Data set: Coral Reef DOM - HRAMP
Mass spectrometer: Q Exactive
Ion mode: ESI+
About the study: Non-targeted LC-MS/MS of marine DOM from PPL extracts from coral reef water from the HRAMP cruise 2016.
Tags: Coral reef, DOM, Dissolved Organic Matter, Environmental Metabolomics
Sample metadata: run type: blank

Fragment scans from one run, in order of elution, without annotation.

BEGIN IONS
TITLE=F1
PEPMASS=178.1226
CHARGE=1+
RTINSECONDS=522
178.1227 100
119.0493 43
91.0543 13
88.0217 1
END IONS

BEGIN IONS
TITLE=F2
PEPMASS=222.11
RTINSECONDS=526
222.1128 100
178.1229 37
165.8123 1
163.0753 10
163.0390 27
135.0444 12
119.0494 33
91.0542 11
80.9873 2
END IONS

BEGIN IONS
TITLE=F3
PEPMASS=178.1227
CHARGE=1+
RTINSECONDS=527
178.1227 100
119.0492 43
91.0543 11
END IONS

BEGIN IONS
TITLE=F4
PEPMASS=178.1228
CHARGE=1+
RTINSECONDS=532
178.1228 100
119.0493 41
91.0543 12
END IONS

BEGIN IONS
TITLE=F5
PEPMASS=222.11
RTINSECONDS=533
222.1126 100
199.2490 2
187.7822 2
178.1226 35
163.0757 9
163.0390 29
135.0439 13
119.0493 34
107.0493 2
91.0543 11
90.9770 2
84.9598 2
80.8831 1
79.0544 1
77.1012 1
END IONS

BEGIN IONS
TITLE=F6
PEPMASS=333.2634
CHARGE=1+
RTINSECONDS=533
279.2318 100
261.2218 25
187.1329 14
169.1232 8
153.1276 12
149.1327 8
147.1172 7
139.1117 7
135.1170 27
133.1013 15
127.1116 17
123.1169 18
121.1012 22
113.0962 29
109.1012 33
107.0856 17
95.0857 54
93.0700 14
85.1014 25
85.0648 17
81.0700 56
79.0544 7
END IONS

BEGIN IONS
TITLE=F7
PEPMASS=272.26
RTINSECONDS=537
272.2581 31
254.2477 100
100.0757 11
86.0601 5
END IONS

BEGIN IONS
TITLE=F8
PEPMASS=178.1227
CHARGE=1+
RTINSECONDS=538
178.1227 100
119.0492 42
91.0543 12
88.0216 1
END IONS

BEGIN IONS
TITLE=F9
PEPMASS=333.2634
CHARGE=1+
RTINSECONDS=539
279.2319 100
261.2205 19
243.2113 6
187.1331 16
183.1373 9
169.1223 7
165.1273 9
153.1272 7
147.1167 8
139.1117 8
135.1171 26
133.1011 20
127.1116 20
123.1169 15
121.1012 23
113.0960 19
109.1012 38
95.0857 46
93.0699 8
91.0541 7
85.1012 23
81.0701 51
END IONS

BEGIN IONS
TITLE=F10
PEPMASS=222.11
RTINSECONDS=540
222.1127 100
178.1228 34
163.0752 7
163.0392 28
153.9803 2
145.0645 2
135.0441 14
127.9737 1
119.0493 40
115.0695 2
91.0543 12
89.9822 1
84.9596 2
END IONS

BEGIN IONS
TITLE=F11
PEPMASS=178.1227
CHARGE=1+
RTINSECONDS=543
178.1227 100
119.0492 45
91.0543 13
END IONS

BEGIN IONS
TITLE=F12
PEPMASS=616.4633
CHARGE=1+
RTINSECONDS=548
412.9949 5
291.2143 7
280.0173 5
265.2565 6
233.1747 6
194.7662 6
175.1330 44
149.8705 4
117.0910 100
115.0752 21
END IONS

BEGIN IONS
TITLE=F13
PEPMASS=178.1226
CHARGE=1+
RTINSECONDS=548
178.1226 100
119.0492 41
91.0543 13
88.0218 1
END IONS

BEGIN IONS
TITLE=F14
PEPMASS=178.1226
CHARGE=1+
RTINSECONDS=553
178.1226 100
119.0492 41
91.0542 12
END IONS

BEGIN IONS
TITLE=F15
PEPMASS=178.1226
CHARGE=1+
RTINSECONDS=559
178.1227 100
119.0492 41
91.0543 13
END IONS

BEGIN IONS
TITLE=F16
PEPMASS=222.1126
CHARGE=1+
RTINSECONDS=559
222.1127 100
178.1228 39
176.1535 2
163.0752 10
163.0390 22
135.0439 12
119.0492 35
91.0542 11
82.8865 2
END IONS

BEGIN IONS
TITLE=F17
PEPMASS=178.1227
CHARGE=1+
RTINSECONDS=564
178.1226 100
119.0492 44
91.0542 13
88.0216 1
END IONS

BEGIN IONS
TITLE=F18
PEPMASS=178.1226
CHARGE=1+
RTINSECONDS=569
178.1226 100
119.0492 40
91.0543 12
88.0217 1
END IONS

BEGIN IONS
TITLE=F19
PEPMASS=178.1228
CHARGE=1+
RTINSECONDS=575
178.1226 100
119.0492 43
91.0543 13
88.0216 1
END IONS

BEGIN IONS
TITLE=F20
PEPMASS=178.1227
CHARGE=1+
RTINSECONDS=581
178.1227 100
119.0492 43
91.0543 14
88.0217 1
END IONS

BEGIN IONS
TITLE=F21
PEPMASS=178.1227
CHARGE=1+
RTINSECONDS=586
178.1228 100
119.0493 42
91.0544 12
END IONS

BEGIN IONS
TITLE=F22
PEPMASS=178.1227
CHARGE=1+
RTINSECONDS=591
178.1227 100
119.0492 45
91.0543 12
88.0218 1
END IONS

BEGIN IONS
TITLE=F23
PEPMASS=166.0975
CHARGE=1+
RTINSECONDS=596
166.0975 41
149.0719 4
125.0822 6
125.0711 10
124.0870 100
84.0447 2
END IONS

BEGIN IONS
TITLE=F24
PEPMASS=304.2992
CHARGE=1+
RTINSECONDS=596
304.2993 100
212.2373 27
91.0543 43
END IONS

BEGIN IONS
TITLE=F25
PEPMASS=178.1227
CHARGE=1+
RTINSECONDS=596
178.1226 100
119.0492 43
91.0543 14
88.0217 1
END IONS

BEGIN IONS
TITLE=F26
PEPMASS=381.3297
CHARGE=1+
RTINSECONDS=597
381.3304 100
363.3193 5
347.2870 2
193.9158 1
188.2010 1
145.0429 15
131.0271 2
129.0478 15
END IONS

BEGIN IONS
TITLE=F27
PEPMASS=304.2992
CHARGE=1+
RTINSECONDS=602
304.2994 100
212.2374 24
91.0543 40
END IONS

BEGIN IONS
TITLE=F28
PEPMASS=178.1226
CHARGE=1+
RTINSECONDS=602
178.1226 100
119.0492 41
91.0543 13
88.0218 1
END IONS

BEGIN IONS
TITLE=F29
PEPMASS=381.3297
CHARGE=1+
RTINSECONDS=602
381.3301 100
365.2990 4
363.3625 1
363.3213 7
347.2849 1
299.7038 1
199.1238 1
190.7942 1
145.0428 20
131.0272 1
129.0477 16
113.0164 1
78.9040 1
END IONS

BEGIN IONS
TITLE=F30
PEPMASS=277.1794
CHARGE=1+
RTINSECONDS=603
277.1794 14
259.1679 2
258.7793 2
235.1689 3
221.1175 47
203.1062 19
165.0547 100
147.0441 68
END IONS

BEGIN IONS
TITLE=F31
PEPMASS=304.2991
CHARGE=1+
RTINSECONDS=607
304.2994 100
212.2373 23
91.0543 42
END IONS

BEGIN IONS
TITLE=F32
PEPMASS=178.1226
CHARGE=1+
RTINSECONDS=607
178.1226 100
119.0492 43
91.0543 13
88.0216 1
END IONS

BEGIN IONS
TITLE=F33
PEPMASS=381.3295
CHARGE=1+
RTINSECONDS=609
381.3299 100
365.2996 4
363.3200 7
354.2671 1
347.2897 3
154.9442 1
145.0427 17
131.0270 1
129.0479 14
113.0170 1
77.0053 1
END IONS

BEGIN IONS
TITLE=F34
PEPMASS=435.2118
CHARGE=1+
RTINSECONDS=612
435.2136 6
364.0411 3
334.7708 3
321.1436 100
221.0552 11
203.0435 3
184.8881 3
162.9982 3
146.9818 27
128.0028 2
115.9516 2
115.0755 29
113.9442 3
100.1374 3
98.9515 3
90.9763 5
90.0448 2
END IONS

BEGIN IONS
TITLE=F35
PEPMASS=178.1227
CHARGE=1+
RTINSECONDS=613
178.1227 100
119.0492 45
91.0543 13
END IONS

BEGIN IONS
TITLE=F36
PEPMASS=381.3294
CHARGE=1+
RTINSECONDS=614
381.3298 100
365.2979 4
363.3196 7
347.2874 3
169.0782 1
147.0224 1
145.0430 16
131.0267 2
129.0479 15
END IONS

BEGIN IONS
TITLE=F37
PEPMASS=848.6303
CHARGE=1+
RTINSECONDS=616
624.1147 3
615.0917 3
467.0978 2
447.3481 11
446.0985 3
233.1758 13
175.1330 38
145.1084 2
117.0910 100
115.0754 16
101.0963 4
82.9159 2
78.0768 2
END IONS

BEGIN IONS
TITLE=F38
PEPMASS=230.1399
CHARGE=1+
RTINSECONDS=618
230.1405 100
213.1139 2
189.1137 18
148.0869 10
124.0871 1
121.9727 1
96.9034 1
88.0269 1
END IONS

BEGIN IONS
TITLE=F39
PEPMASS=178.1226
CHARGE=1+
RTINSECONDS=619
178.1227 100
119.0492 42
91.0543 12
88.0217 1
END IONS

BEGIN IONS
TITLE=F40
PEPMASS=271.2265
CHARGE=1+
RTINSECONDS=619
271.2271 100
235.2053 20
225.2204 23
217.1952 42
161.1325 12
148.0870 12
147.1170 26
137.1325 27
135.1167 37
135.0027 25
133.1015 21
124.0869 21
123.1168 39
121.1012 25
111.1167 31
109.1012 64
97.1011 51
95.0857 76
93.0698 23
85.0650 38
83.0857 48
81.0701 50
END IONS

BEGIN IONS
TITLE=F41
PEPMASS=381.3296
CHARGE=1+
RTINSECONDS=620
381.3299 100
365.2990 3
363.3184 7
347.2891 3
345.2724 1
147.0221 1
145.0428 17
131.0270 3
129.0479 16
113.0163 1
END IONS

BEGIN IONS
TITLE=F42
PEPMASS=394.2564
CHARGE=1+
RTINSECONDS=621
394.2568 100
304.2605 56
302.2436 10
202.2351 3
193.1162 2
114.9320 2
END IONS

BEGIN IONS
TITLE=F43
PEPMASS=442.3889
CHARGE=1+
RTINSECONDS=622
442.3892 100
400.0219 1
370.3675 17
302.2322 4
256.2268 14
184.2064 5
127.1697 1
116.0705 1
104.0708 1
94.9107 1
90.9767 2
89.8708 1
85.1011 1
END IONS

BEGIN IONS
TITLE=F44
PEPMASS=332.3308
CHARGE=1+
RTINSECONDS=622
332.3311 100
240.2687 24
149.0602 2
91.0543 40
END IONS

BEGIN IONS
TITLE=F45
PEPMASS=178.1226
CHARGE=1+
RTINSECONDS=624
178.1227 100
119.0493 41
91.0543 12
88.0217 1
END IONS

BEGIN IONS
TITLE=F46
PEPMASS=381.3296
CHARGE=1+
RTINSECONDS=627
381.3300 100
365.2987 3
363.3198 7
347.2870 3
184.8888 1
147.0223 1
145.0429 16
131.0273 2
129.0479 14
113.0166 1
END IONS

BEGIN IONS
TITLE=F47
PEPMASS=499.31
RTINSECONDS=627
226.9517 60
226.9294 2
199.0724 2
158.9643 55
101.0711 100
90.9768 62
END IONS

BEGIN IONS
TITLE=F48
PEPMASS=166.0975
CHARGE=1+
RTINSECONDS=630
166.0975 42
149.0716 3
148.0870 2
125.0822 5
125.0711 10
124.0870 100
84.0446 3
END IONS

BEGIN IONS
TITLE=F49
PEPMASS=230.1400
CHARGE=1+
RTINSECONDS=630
230.1405 100
213.1137 2
189.1137 15
172.0872 2
165.9623 1
148.0868 16
124.0866 1
107.0609 2
END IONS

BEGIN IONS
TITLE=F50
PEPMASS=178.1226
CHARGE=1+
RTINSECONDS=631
178.1226 100
119.0492 42
91.0543 12
END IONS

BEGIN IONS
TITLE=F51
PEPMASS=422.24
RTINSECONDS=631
422.2362 100
372.9278 3
322.1470 17
321.1418 7
275.0669 3
221.0545 5
204.0479 3
203.0450 5
146.9821 25
90.9766 4
END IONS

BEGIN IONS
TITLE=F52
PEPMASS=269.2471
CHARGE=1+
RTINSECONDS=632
269.2475 16
233.2263 28
228.2330 9
191.1792 29
177.1643 16
163.1485 29
151.1482 10
149.1329 29
137.1329 43
135.1167 26
127.1118 23
123.1168 92
121.1009 16
111.1170 28
109.1014 100
107.0857 17
97.1014 21
95.0855 51
93.0697 7
85.0650 7
83.0858 27
81.0702 27
END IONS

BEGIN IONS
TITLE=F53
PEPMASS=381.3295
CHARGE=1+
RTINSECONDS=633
381.3299 100
365.2979 4
363.3196 7
347.2873 3
147.0225 1
145.0429 16
131.0273 2
129.0479 15
113.0166 1
95.0160 1
END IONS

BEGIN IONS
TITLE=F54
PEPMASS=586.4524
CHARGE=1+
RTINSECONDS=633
569.4265 5
415.2522 7
327.2013 2
177.1121 21
155.1791 5
133.0860 64
117.0908 2
89.0598 100
87.0442 6
85.1014 14
END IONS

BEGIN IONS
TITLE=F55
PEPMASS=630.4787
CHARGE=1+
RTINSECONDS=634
630.4778 7
613.4531 9
459.2791 4
287.2572 2
243.2327 3
221.1370 3
177.1124 24
155.1805 5
133.0860 57
131.0700 2
117.0909 7
89.0599 100
87.0441 8
85.1015 16
END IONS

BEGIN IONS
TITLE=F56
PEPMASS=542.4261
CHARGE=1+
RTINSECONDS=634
525.4013 7
447.3457 4
371.2282 13
327.2007 3
283.1750 3
221.1378 4
177.1123 19
155.1795 3
133.0860 57
117.0910 3
89.0598 100
87.0443 5
85.1014 15
END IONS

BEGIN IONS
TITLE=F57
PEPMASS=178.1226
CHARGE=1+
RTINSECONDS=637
178.1226 100
119.0493 41
91.0543 13
88.0219 1
END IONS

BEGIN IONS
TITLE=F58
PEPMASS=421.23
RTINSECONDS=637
421.2337 100
321.1435 29
227.2003 2
226.9522 11
221.0549 13
216.9229 23
208.0332 2
203.0451 4
192.8298 1
182.0711 1
158.9645 14
146.9817 30
90.9767 30
80.9481 31
END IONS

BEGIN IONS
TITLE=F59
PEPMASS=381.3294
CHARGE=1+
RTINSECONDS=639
381.3299 100
365.2988 3
363.3190 7
347.2872 3
184.8889 1
147.0222 1
145.0429 15
131.0274 3
129.0479 14
113.0167 1
END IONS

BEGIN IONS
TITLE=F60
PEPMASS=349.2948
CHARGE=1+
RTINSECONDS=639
195.1227 27
177.1120 3
151.0966 8
133.0860 43
107.0703 7
89.0598 100
85.1013 16
END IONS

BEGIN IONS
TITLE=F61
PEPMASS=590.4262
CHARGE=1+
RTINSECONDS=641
573.4028 24
447.2586 7
393.2393 6
335.2580 6
291.2316 52
247.2058 14
220.1092 6
177.1119 25
165.0910 24
147.0809 7
133.0859 84
121.0647 22
89.0598 100
87.0442 11
85.1013 10
END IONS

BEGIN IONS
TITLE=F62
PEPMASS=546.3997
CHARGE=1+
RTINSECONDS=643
536.6843 7
529.3661 11
528.4796 10
403.2321 25
388.1614 7
335.2566 12
291.2314 46
247.2059 26
216.9228 22
209.1167 10
177.1117 24
165.0911 33
133.0859 72
121.0652 39
90.9768 7
89.0598 100
87.0444 7
85.1014 27
80.9481 21
END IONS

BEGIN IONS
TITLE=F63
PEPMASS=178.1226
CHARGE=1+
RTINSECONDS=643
178.1225 100
119.0492 42
91.0543 12
88.0217 1
END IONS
